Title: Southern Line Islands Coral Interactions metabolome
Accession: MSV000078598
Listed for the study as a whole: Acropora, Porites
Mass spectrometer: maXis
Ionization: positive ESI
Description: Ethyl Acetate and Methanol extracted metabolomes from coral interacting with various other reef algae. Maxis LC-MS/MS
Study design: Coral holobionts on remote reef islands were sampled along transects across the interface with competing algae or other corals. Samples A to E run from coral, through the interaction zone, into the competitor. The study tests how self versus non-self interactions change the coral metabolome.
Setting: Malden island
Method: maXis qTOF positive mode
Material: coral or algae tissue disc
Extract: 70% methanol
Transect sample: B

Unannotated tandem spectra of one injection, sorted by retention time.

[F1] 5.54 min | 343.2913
241.2348:409
240.2725:149
240.2310:1000
183.1696:237
155.0689:134
153.0505:137
131.0004:209
123.0821:137
119.8662:137
47.9494:143

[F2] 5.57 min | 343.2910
328.2105:206
277.9143:213
273.1407:217
262.1192:182
252.1806:182
243.0542:190
241.2375:308
240.2291:1000
229.1163:178
109.1007:356

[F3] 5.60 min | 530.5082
513.9772:736
466.8629:722
453.0117:806
446.0109:764
373.9267:792
362.8598:736
298.0219:708
216.1896:1000
132.0985:708
119.0853:708

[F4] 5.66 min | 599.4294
551.2798:521
533.2653:816
344.1437:1000
332.1961:602
306.2242:602
305.2074:510
275.0421:571
184.0791:531
175.1384:612
137.0602:531

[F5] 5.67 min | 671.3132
671.3229:883
495.2991:255
351.2491:376
259.2070:1000
257.1909:314
215.1771:326
213.1740:284
175.1449:318
163.0590:280
149.1288:381

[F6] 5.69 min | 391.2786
389.2527:286
344.8442:197
311.1196:201
281.9705:235
263.1221:235
199.1524:209
173.0243:214
149.0240:1000
144.8576:226
125.1620:222

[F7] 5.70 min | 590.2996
588.3801:302
558.3539:297
503.2788:643
503.2172:297
485.2566:406
473.8076:363
405.3032:1000
331.2629:390
222.1531:346
184.0727:494

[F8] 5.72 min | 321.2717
302.1659:171
209.1497:1000
201.0839:210
195.1254:182
173.0478:179
164.1224:250
151.0795:274
116.0637:167
111.1213:238
107.0862:167

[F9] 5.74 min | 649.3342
649.3339:458
437.1881:278
233.1892:951
216.1307:302
215.1792:1000
173.1316:249
163.0591:244
150.1415:254
149.1331:342
123.1151:249

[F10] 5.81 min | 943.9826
943.9879:1000
827.1375:178
772.5104:219
723.9633:206
698.3435:166
695.3696:166
695.3281:223
524.7813:219
416.1939:162
362.9162:170

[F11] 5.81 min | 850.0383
810.0062:171
809.0120:211
807.9989:1000
728.6359:136
634.2137:162
593.8210:147
517.7650:133
499.0780:142
356.1532:142
133.9993:171

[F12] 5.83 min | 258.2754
202.1521:583
170.0940:583
157.0405:536
149.0655:548
147.9280:655
146.1005:1000
133.0871:952
131.0959:702
116.9704:571
97.0687:607
